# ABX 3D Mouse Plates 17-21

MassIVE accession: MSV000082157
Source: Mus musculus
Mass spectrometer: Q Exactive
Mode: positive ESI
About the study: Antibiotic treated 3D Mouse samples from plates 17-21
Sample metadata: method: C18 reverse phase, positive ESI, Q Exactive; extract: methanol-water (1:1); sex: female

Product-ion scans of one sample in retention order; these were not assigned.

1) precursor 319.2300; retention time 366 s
# mass/charge, Abund
301.2162, 100
81.0701, 65
187.7837, 48
90.0762, 45

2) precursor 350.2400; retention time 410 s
# mass/charge, Abund
350.2383, 100
209.1145, 6
192.9954, 3
131.0868, 3
293.0394, 3

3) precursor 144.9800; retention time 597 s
# mass/charge, Abund
121.9661, 100
62.9294, 21
103.9554, 13
144.9823, 4

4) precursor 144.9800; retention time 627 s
# mass/charge, Abund
121.9661, 100
62.9294, 19
103.9554, 11
144.9820, 4

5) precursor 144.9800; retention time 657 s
# mass/charge, Abund
121.9661, 100
62.9294, 20
103.9555, 12
144.9821, 4

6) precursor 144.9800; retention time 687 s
# mass/charge, Abund
121.9661, 100
62.9294, 16
103.9555, 11
144.9823, 5
